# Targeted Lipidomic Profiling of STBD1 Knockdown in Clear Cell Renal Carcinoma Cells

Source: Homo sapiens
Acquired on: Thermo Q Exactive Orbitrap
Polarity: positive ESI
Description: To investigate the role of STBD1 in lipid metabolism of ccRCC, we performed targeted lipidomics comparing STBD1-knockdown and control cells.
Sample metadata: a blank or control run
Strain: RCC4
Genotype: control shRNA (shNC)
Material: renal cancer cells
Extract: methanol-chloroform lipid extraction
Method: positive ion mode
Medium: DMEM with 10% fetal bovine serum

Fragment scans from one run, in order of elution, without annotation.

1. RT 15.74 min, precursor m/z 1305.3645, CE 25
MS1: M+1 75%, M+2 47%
230.048 100
230.069 58
253.075 53
281.884 65
341.056 58
460.970 71
592.999 57

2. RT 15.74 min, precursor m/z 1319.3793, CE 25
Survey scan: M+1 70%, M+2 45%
75.027 82
99.978 74
127.845 86
230.073 100
782.852 99

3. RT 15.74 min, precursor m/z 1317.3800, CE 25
78.355 46
97.481 100
266.607 58
665.164 67
929.520 59
1021.000 72

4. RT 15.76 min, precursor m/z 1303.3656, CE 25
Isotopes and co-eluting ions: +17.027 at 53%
87.345 31
97.480 100
97.486 63
118.913 33
143.253 31
182.679 33
378.618 36
458.966 40
540.786 37

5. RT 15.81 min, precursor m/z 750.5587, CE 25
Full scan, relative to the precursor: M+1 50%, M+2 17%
75.978 3
88.113 100
116.902 3
425.779 4

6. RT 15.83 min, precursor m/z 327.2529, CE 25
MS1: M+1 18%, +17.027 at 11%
78.058 28
81.071 67
89.060 41
95.086 45
109.101 60
111.117 35
127.112 91
133.087 34
135.117 45
177.864 31
235.204 30
327.252 100

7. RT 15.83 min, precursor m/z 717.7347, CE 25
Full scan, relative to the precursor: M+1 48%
125.108 90
230.236 14
308.207 7
315.381 7
381.331 8
436.427 8
522.931 7
591.162 7
593.635 100
674.691 15
717.731 14

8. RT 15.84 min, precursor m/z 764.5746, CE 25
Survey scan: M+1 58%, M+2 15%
102.128 100
104.914 1
109.057 1
130.007 1
135.953 2
157.040 1
287.213 1
341.221 1
342.412 1
399.356 1
714.356 1

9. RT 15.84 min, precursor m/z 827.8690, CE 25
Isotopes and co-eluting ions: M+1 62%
91.980 2
91.986 5
210.079 1
306.279 28
306.312 2
522.598 18
650.723 2
701.371 1
827.871 100

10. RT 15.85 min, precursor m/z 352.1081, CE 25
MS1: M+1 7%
97.484 17
102.128 100
209.750 4
294.060 4

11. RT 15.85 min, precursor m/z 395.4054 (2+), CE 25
97.484 17
113.293 6
128.834 6
134.259 6
219.433 7
337.850 12
386.891 97
387.395 26
395.406 100
685.064 7

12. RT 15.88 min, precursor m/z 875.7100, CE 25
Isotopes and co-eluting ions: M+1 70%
142.819 3
184.072 4
332.713 3
400.963 4
519.804 3
571.468 4
579.776 3
593.458 5
647.501 6
875.710 100

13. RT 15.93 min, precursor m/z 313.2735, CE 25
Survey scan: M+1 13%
81.071 35
95.086 61
109.101 36
155.821 39
257.153 42
271.227 100
313.273 97

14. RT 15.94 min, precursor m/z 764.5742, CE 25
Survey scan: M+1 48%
88.946 1
102.128 100
225.197 1
538.513 2
561.983 2
655.899 2

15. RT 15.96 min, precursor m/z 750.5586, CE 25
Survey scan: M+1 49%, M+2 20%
88.113 100
129.985 3
268.108 3
550.712 3
599.280 3

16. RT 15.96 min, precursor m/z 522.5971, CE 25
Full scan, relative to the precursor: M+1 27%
77.319 3
522.598 100

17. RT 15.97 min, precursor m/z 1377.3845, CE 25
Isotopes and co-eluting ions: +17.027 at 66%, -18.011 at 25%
230.147 100
432.804 91
686.031 83
992.841 83
1252.045 94
1361.325 92

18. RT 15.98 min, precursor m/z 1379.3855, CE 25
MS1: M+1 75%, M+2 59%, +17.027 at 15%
91.033 73
133.057 80
175.976 70
289.032 77
334.374 81
340.776 73
1044.904 100

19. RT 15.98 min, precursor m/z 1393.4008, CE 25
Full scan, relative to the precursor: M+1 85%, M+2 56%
230.271 88
291.748 79
824.139 97
827.275 100

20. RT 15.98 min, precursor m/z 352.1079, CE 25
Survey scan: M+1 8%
78.054 4
102.128 100
150.080 4
230.126 5
254.133 4
280.119 4

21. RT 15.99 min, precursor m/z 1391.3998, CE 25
160.886 67
269.958 81
380.202 78
470.460 71
493.770 82
1138.184 92
1191.946 85
1340.220 100

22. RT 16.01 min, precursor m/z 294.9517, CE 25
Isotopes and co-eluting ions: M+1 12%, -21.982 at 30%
165.186 29
277.217 46
294.952 100

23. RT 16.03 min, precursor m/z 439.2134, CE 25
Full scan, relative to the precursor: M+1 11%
88.113 29
97.478 6
97.484 8
102.128 100
105.690 3
108.354 4
235.591 4
239.147 5
278.482 4

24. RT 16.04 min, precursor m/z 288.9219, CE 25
90.977 100
97.480 5
108.683 6
220.935 43
285.080 5

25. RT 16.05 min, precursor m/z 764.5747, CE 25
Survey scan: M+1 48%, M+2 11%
96.619 1
97.482 7
99.362 1
102.128 100
110.881 1
126.715 1
669.075 2

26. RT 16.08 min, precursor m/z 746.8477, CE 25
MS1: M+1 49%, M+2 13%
82.979 3
82.983 6
184.074 8
682.257 2
746.848 100

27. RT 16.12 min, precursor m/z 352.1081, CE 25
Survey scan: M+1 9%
102.128 100
103.080 3
105.040 2
165.851 2
307.363 2

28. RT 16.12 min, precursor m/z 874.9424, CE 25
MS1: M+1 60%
95.086 4
171.056 4
184.073 7
347.320 4
353.351 24
548.612 96
574.495 5
579.523 5
874.941 100

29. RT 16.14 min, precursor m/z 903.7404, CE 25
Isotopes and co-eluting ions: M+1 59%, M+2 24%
81.071 1
95.086 2
109.102 2
184.073 2
289.190 1
432.831 1
545.456 2
597.483 2
599.505 2
601.523 2
603.539 2
621.488 3
623.499 2
625.520 4
628.137 1
647.501 4
675.535 3
903.741 100

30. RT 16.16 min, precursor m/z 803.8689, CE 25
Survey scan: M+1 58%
282.279 26
522.598 21
803.870 100

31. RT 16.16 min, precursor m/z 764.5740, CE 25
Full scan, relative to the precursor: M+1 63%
102.128 100
160.161 2
561.335 2

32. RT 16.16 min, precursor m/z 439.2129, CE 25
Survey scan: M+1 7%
88.113 45
89.061 5
102.128 100
122.160 4

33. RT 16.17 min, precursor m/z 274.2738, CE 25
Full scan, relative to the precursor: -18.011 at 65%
103.906 3
127.100 2
274.274 100

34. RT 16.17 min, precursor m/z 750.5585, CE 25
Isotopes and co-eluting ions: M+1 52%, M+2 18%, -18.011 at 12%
88.113 100
260.086 2
271.338 3
405.364 3
500.894 2
580.511 10
618.164 3

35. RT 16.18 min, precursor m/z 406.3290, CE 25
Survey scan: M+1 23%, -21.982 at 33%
77.172 8
97.481 63
176.058 7
360.324 100
406.329 100

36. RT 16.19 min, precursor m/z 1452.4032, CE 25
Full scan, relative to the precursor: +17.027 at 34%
118.014 29
180.035 25
274.969 100
275.108 21
349.993 24
393.275 29
570.938 29
1177.374 31
1187.945 31
1237.901 34

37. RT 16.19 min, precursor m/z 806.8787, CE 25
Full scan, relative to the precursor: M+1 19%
75.940 3
109.035 3
283.283 14
284.286 8
330.828 3
431.749 4
523.605 5
524.601 5
525.606 5
552.596 4
743.292 4
806.878 100

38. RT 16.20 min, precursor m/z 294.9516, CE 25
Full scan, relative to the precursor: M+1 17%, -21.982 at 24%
90.977 22
95.086 18
294.952 100

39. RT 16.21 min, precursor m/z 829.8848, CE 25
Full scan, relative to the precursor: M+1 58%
95.086 1
119.012 1
308.295 29
522.598 22
523.473 2
548.613 1
570.547 5
829.885 100

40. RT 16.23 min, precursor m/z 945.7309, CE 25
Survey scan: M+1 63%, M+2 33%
78.932 32
99.887 31
153.997 32
468.761 29
501.607 24
520.635 28
580.514 66
749.146 34
945.724 100

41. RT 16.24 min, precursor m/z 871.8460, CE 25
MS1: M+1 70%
97.165 17
97.482 100
108.579 17
123.969 22
249.460 19
354.208 20
531.479 20

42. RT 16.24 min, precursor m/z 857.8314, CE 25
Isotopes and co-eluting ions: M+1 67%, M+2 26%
92.095 77
116.084 80
196.815 76
462.129 87
682.605 100
793.241 92

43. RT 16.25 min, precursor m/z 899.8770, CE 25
81.071 3
83.086 2
88.113 100
95.086 4
105.071 1
109.102 2
119.086 2
123.117 1
203.180 3
269.227 1
313.276 2
339.290 1
552.505 2
577.518 3
578.524 7
600.507 1
625.522 1
626.522 3

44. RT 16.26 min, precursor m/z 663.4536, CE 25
90.019 2
244.072 2
303.807 1
339.302 1
383.139 3
439.205 21
495.266 100
551.329 64
607.393 34
663.449 11

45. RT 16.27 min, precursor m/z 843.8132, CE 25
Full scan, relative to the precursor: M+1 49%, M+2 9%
242.219 19
272.249 18
405.980 20
513.515 19
523.466 27
570.547 100

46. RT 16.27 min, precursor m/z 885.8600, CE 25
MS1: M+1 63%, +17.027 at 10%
80.949 100
357.807 28
643.758 32
734.660 27
827.703 68

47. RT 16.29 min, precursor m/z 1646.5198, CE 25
92.744 2
92.751 5
92.856 2
92.862 5
97.481 2
225.221 1
523.473 3
524.478 2
545.453 4
546.458 2
570.547 9
571.552 5
592.529 15
593.533 9
833.749 3
834.754 99
835.757 100
836.759 3

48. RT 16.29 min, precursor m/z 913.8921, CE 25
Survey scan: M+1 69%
85.102 10
102.128 100

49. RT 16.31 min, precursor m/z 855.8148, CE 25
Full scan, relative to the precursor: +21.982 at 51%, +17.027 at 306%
81.071 31
95.082 100
95.087 40
123.117 28
212.933 26
408.665 26
550.494 35
551.495 59
572.475 65
573.478 72
576.508 31
579.527 37
599.492 44
600.502 32
601.504 38
605.537 33

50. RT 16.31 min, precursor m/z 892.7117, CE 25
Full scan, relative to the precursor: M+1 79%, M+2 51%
80.949 100
88.113 34
95.086 1
523.471 2
545.448 2
570.547 4
592.530 8
680.366 1
834.594 2
834.754 76

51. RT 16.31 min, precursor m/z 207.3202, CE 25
97.484 100
109.484 20
130.019 21
145.410 22
147.803 19
178.838 22

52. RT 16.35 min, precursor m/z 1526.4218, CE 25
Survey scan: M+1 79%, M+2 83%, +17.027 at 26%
97.482 100
215.110 19
352.177 20
483.044 20
903.457 26
905.454 32
1056.113 20

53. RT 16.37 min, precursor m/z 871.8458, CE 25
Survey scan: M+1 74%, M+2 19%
79.659 52
97.480 100
97.485 72
177.064 54
243.733 55
356.886 50

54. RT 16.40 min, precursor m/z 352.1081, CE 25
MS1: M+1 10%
97.021 3
102.128 100
120.076 3
125.839 3
138.177 3
141.070 3
146.109 4
275.871 3
307.784 4
310.169 3

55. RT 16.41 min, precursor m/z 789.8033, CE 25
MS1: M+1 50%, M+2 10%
84.082 2
92.085 2
123.092 13
145.018 2
184.074 8
194.129 4
207.160 11
208.145 9
209.208 2
225.171 9
268.214 3
326.992 2
522.606 2
548.615 5
565.640 15
715.720 10
789.803 100

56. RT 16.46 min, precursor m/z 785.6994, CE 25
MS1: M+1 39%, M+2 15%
133.876 3
169.846 4
184.073 4
195.198 4
235.824 4
717.146 4
785.698 100

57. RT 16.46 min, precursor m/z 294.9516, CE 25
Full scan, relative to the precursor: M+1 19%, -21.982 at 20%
90.977 27
169.110 21
169.125 20
277.218 25
294.952 100

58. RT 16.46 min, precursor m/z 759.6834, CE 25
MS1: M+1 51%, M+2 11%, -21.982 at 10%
125.871 7
164.056 7
184.073 10
218.270 7
281.786 7
359.009 8
580.585 10
759.683 100

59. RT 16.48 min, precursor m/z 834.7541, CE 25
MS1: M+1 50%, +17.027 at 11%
95.087 2
218.809 2
225.224 2
230.753 2
391.371 2
523.475 5
542.283 2
545.455 4
570.547 12
592.530 18
834.755 100

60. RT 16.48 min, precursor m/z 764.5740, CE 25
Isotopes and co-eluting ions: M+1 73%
102.128 100
495.956 1
